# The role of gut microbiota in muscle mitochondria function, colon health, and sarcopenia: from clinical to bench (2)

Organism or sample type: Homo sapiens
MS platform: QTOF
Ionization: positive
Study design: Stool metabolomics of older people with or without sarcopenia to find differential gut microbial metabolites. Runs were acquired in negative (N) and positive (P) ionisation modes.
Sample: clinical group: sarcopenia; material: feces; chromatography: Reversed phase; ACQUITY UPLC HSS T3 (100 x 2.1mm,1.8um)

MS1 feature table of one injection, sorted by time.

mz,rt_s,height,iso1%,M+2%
694.138,15,3.4e2,-,-
158.964,16,3.5e2,-,-
925.013,17,3.2e2,-,-
130.159,21,3.9e2,-,-
158.963,28,3.3e2,-,-
925.012,28,2.9e2,-,-
130.159,29,3.9e2,-,-
694.136,36,3.0e2,-,-
311.930,41,9.0e2,-,-
169.095,41,8.1e2,-,-
327.904,41,1.2e3,-,-
502.969,41,1.0e3,-,-
584.969,41,1.0e3,-,-
518.943,41,9.2e2,-,-
436.942,41,8.6e2,-,-
285.893,41,7.7e2,-,-
329.006,41,6.7e2,-,-
264.976,41,5.8e2,-,-
191.077,41,5.3e2,-,-
349.062,41,4.0e2,-,-
616.918,42,1.2e3,-,-
426.983,42,9.3e2,-,-
447.039,42,8.9e2,-,-
139.915,42,8.8e2,-,-
268.998,42,7.2e2,-,-
120.966,42,6.2e2,-,-
186.995,42,6.0e2,-,-
682.945,42,5.9e2,-,-
444.957,42,5.7e2,-,-
606.963,42,5.7e2,-,-
698.922,42,5.4e2,-,-
366.975,42,5.0e2,-,-
632.894,42,4.8e2,-,-
202.969,42,1.1e3,-,-
382.948,42,9.8e2,-,-
207.050,42,9.2e2,-,-
622.937,42,8.0e2,-,-
464.950,42,7.0e2,-,-
618.915,42,6.0e2,-,-
562.927,42,5.2e2,-,-
302.945,42,5.2e2,-,-
414.896,42,4.8e2,-,-
526.957,42,4.8e2,-,-
627.017,42,4.5e2,-,-
611.044,42,3.7e2,-,-
387.030,42,3.6e2,-,-
476.904,42,3.5e2,-,-
380.924,42,3.5e2,-,-
465.011,42,3.3e2,-,-
234.917,43,1.2e3,-,-
474.907,43,1.1e3,-,-
223.024,43,1.1e3,-,-
463.013,43,1.0e3,-,-
638.911,43,9.3e2,-,-
398.922,43,9.0e2,-,-
480.925,43,8.6e2,-,-
394.904,43,6.9e2,-,-
558.908,43,6.0e2,-,-
318.918,43,5.2e2,-,-
496.898,43,5.1e2,-,-
572.884,43,5.1e2,-,-
654.886,43,4.7e2,-,-
545.015,43,4.3e2,-,-
642.992,43,3.1e2,-,-
146.165,44,1.2e3,-,-
296.066,44,1.3e3,-,-
114.893,45,8.8e2,-,-
145.170,46,1.2e3,-,-
226.131,46,4.3e2,-,-
616.919,47,5.9e2,-,-
534.918,47,5.2e2,-,-
474.906,47,8.1e2,-,-
540.936,47,7.9e2,-,-
394.904,47,6.4e2,-,-
442.957,47,4.9e2,-,-
648.871,47,3.9e2,-,-
316.920,48,1.1e3,-,-
556.909,48,9.3e2,-,-
300.946,48,8.3e2,-,-
218.943,48,7.2e2,-,-
234.918,48,6.4e2,-,-
140.995,48,5.2e2,-,-
138.939,48,5.0e2,-,-
184.074,49,8.5e2,-,-
107.126,49,7.5e2,-,-
325.200,49,5.8e2,-,-
236.008,49,4.8e2,-,-
220.034,49,4.1e2,-,-
279.997,49,4.1e2,-,-
396.206,49,1.2e3,-,-
260.053,49,1.2e3,-,-
334.182,49,7.3e2,-,-
193.998,49,6.4e2,-,-
116.107,49,6.1e2,-,-
294.037,50,8.6e2,-,-
213.123,50,7.9e2,-,-
144.048,50,7.7e2,-,-
140.068,50,7.4e2,-,-
123.092,50,5.9e2,-,-
178.024,50,5.6e2,-,-
201.159,50,3.9e2,-,-
123.055,50,1.1e3,-,-
114.092,50,1.1e3,-,-
70.065,50,1.0e3,-,-
189.124,50,7.7e2,-,-
175.119,50,7.0e2,-,-
87.044,50,6.9e2,-,-
347.093,50,5.9e2,-,-
95.061,50,5.7e2,-,-
137.070,50,4.1e2,-,-
246.181,51,1.3e3,-,-
203.139,51,1.0e3,-,-
130.109,51,7.3e2,-,-
187.144,51,5.9e2,-,-
195.113,51,5.6e2,-,-
246.108,51,5.6e2,-,-
227.139,51,4.5e2,-,-
423.147,51,8.1e2,-,-
296.084,51,4.1e2,-,-
277.069,52,8.6e2,-,-
261.095,52,5.5e2,-,-
274.966,53,1.0e3,-,-
117.022,53,8.2e2,-,-
278.954,53,7.6e2,-,-
555.003,54,1.2e3,-,-
225.010,54,1.2e3,-,-
461.012,54,1.1e3,35,44
539.025,54,1.1e3,42,-
398.976,54,7.3e2,-,-
307.014,54,6.7e2,-,-
558.993,54,6.3e2,-,-
432.955,54,6.1e2,-,-
574.968,54,5.9e2,-,-
245.233,54,5.1e2,-,-
130.513,54,4.9e2,-,-
244.018,54,3.2e2,-,-
492.967,54,1.3e3,-,-
570.979,54,7.6e2,-,-
634.977,54,6.7e2,-,-
242.985,54,6.3e2,-,-
414.954,54,6.2e2,-,-
317.039,54,5.6e2,-,-
480.979,54,4.6e2,-,-
227.008,54,4.1e2,-,-
382.998,54,4.0e2,-,-
496.954,54,4.0e2,-,-
399.987,54,3.5e2,-,-
226.132,55,9.3e2,-,-
112.087,55,9.0e2,-,-
73.975,55,7.5e2,-,-
354.941,55,6.0e2,-,-
117.102,55,4.8e2,-,-
114.103,55,4.4e2,-,-
75.982,55,4.1e2,-,-
200.150,55,4.0e2,-,-
101.999,55,3.3e2,-,-
436.944,55,3.1e2,-,-
325.199,55,1.3e3,-,-
158.165,55,7.8e2,-,-
127.123,55,6.9e2,-,-
420.968,55,6.5e2,-,-
200.175,55,6.0e2,-,-
185.164,55,4.3e2,-,-
224.173,55,4.2e2,-,-
124.024,55,3.7e2,-,-
262.982,56,8.1e2,-,-
102.970,56,7.9e2,-,-
99.992,56,5.2e2,-,-
247.004,56,4.5e2,-,-
91.504,56,3.7e2,-,-
83.998,56,3.0e2,-,-
245.013,56,2.8e2,-,-
74.479,56,1.3e3,-,-
122.500,56,1.2e3,-,-
75.481,56,3.9e2,-,-
415.965,56,3.7e2,-,-
59.986,56,3.4e2,-,-
352.979,56,3.1e2,-,-
122.003,57,8.5e2,-,-
152.071,57,6.0e2,-,-
409.963,57,4.6e2,-,-
50.973,57,4.6e2,-,-
164.011,57,2.7e2,-,-
185.140,57,1.2e3,-,-
132.138,57,1.1e3,-,-
98.497,57,1.0e3,-,-
229.129,57,9.6e2,-,-
367.953,57,7.3e2,-,-
213.123,57,7.1e2,-,-
214.981,57,7.0e2,-,-
194.962,57,6.7e2,-,-
137.503,57,6.5e2,-,-
219.133,57,5.8e2,-,-
90.985,57,5.5e2,-,-
308.973,57,4.4e2,-,-
169.097,57,4.3e2,-,-
62.991,57,4.2e2,-,-
84.960,57,3.8e2,-,-
216.977,57,3.7e2,-,-
259.974,57,3.6e2,-,-
292.995,57,3.1e2,-,-
236.175,57,3.0e2,-,-
131.118,58,1.1e3,-,-
114.092,58,1.1e3,-,-
351.975,58,1.1e3,-,-
138.000,58,1.0e3,-,-
124.039,58,8.5e2,-,-
230.959,58,7.0e2,-,-
91.481,58,6.8e2,-,-
182.081,58,5.2e2,-,-
243.997,58,5.1e2,-,-
102.952,58,3.1e2,-,-
163.986,58,2.8e2,-,-
378.175,58,9.6e2,-,-
301.259,58,7.5e2,-,-
116.107,58,6.3e2,-,-
176.165,58,6.1e2,-,-
104.070,58,5.5e2,-,-
203.175,58,5.3e2,-,-
78.014,58,4.7e2,-,-
101.950,58,3.5e2,-,-
201.159,59,9.6e2,-,-
65.994,59,7.4e2,-,-
162.058,59,6.6e2,-,-
142.123,59,5.9e2,-,-
98.470,59,3.5e2,-,-
165.103,59,2.7e2,-,-
61.011,59,1.1e3,-,-
130.087,59,1.0e3,-,-
113.030,59,7.1e2,-,-
135.091,59,6.3e2,-,-
153.102,59,5.4e2,-,-
80.050,59,4.4e2,-,-
125.071,59,4.2e2,-,-
247.129,59,3.9e2,-,-
134.920,59,3.6e2,-,-
84.045,59,3.2e2,-,-
144.988,60,1.2e3,-,-
329.988,60,1.0e3,-,-
55.054,60,5.6e2,-,-
259.140,60,4.0e2,-,-
148.971,60,3.8e2,-,-
83.050,60,3.6e2,-,-
114.948,60,3.1e2,-,-
270.976,60,7.8e2,-,-
249.979,60,4.2e2,-,-
223.022,60,4.1e2,-,-
147.114,60,3.2e2,-,-
209.964,61,1.0e3,-,-
117.055,61,9.0e2,-,-
150.951,61,6.3e2,-,-
187.108,61,3.8e2,-,-
62.019,61,3.7e2,-,-
255.964,61,3.7e2,-,-
292.950,61,2.8e2,-,-
183.112,61,5.3e2,-,-
104.993,61,3.9e2,-,-
186.087,61,3.4e2,-,-
189.160,62,7.5e2,-,-
69.070,62,5.4e2,-,-
167.117,63,6.4e2,-,-
140.053,63,4.3e2,-,-
188.074,63,7.5e2,-,-
309.137,64,8.8e2,-,-
137.107,64,5.7e2,-,-
260.197,65,9.8e2,-,-
157.134,65,3.8e2,-,-
173.139,65,1.1e3,-,-
205.118,65,8.2e2,-,-
187.180,65,6.8e2,-,-
213.159,66,5.6e2,-,-
185.129,66,4.1e2,-,-
94.041,66,3.5e2,-,-
143.118,67,4.5e2,-,-
155.117,67,2.8e2,-,-
56.050,67,1.1e3,-,-
102.055,67,9.9e2,-,-
245.186,67,9.4e2,-,-
200.175,67,7.6e2,-,-
158.092,67,7.3e2,-,-
88.039,67,5.8e2,-,-
129.102,67,5.8e2,-,-
197.128,67,5.1e2,-,-
232.129,67,4.8e2,-,-
166.135,67,3.6e2,-,-
140.082,67,3.6e2,-,-
96.045,67,3.4e2,-,-
195.113,68,1.3e3,-,-
136.062,68,1.2e3,-,-
112.087,68,1.2e3,-,-
229.155,68,1.1e3,-,-
187.108,68,1.1e3,-,-
114.091,68,1.1e3,-,-
254.090,68,9.1e2,-,-
201.124,68,9.0e2,-,-
168.065,68,8.8e2,-,-
164.073,68,8.1e2,-,-
147.044,68,7.7e2,-,-
378.175,68,7.1e2,-,-
95.049,68,7.1e2,-,-
80.050,68,6.7e2,-,-
425.162,68,6.5e2,-,-
212.095,68,5.9e2,-,-
74.060,68,5.8e2,-,-
176.128,68,5.4e2,-,-
210.112,68,5.3e2,-,-
213.124,68,5.1e2,-,-
256.119,68,5.1e2,-,-
222.112,68,5.1e2,-,-
152.070,68,4.8e2,-,-
253.155,68,4.6e2,-,-
240.123,68,4.4e2,-,-
239.140,68,4.3e2,-,-
128.070,68,4.3e2,-,-
225.123,68,3.5e2,-,-
200.129,68,3.4e2,-,-
360.164,68,1.2e3,-,-
91.055,68,1.2e3,-,-
128.107,68,1.1e3,-,-
81.045,68,9.1e2,-,-
260.160,68,9.0e2,-,-
217.118,68,8.5e2,-,-
277.175,68,8.1e2,-,-
301.145,68,7.4e2,-,-
289.140,68,7.3e2,-,-
271.139,68,7.0e2,-,-
170.081,68,6.7e2,-,-
255.134,68,6.5e2,-,-
439.120,68,6.2e2,-,-
270.134,68,5.9e2,-,-
246.145,68,5.5e2,-,-
199.108,68,5.3e2,-,-
286.138,68,5.1e2,-,-
261.094,68,4.4e2,-,-
274.135,68,3.8e2,-,-
268.116,68,3.8e2,-,-
171.113,68,3.4e2,-,-
207.113,68,3.2e2,-,-
126.066,68,3.0e2,-,-
269.159,69,1.1e3,-,-
120.011,69,1.0e3,-,-
246.181,69,9.9e2,-,-
113.033,69,5.6e2,-,-
375.223,69,5.0e2,-,-
114.067,69,4.8e2,-,-
197.092,69,4.8e2,-,-
311.122,69,4.6e2,-,-
375.188,69,4.2e2,-,-
326.077,69,4.0e2,-,-
86.061,69,4.0e2,-,-
110.071,69,4.0e2,-,-
280.049,69,3.5e2,-,-
148.097,69,3.1e2,-,-
237.085,69,8.3e2,-,-
330.155,69,6.1e2,-,-
84.045,69,5.3e2,-,-
296.099,69,5.0e2,-,-
203.176,69,4.3e2,-,-
316.100,69,4.3e2,-,-
158.118,70,8.2e2,-,-
184.107,70,6.3e2,-,-
269.111,70,6.1e2,-,-
147.114,70,3.7e2,-,-
276.108,70,3.1e2,-,-
141.066,70,7.9e2,-,-
337.146,70,4.5e2,-,-
276.155,70,3.0e2,-,-
261.144,71,9.9e2,-,-
77.039,71,7.1e2,-,-
241.118,71,4.8e2,-,-
251.105,71,2.9e2,-,-
103.123,71,5.9e2,-,-
268.024,71,4.7e2,-,-
98.060,71,3.7e2,-,-
221.095,71,3.6e2,-,-
312.145,71,3.4e2,-,-
126.128,72,1.0e3,-,-
308.083,72,9.9e2,-,-
253.118,72,5.4e2,-,-
252.052,72,5.2e2,-,-
323.048,72,4.9e2,-,-
259.049,72,3.3e2,-,-
201.045,72,3.2e2,-,-
214.092,72,1.1e3,-,-
432.238,72,1.1e3,-,-
379.157,72,1.1e3,-,-
233.044,72,1.0e3,-,-
248.063,72,8.7e2,-,-
246.042,72,8.4e2,-,-
376.128,72,8.1e2,-,-
154.085,72,6.1e2,-,-
361.165,72,5.9e2,-,-
399.111,72,5.4e2,-,-
157.134,72,4.3e2,-,-
364.139,72,4.0e2,-,-
323.124,72,3.9e2,-,-
327.038,72,3.6e2,-,-
192.040,72,3.5e2,-,-
176.066,73,1.2e3,-,-
158.082,73,7.1e2,-,-
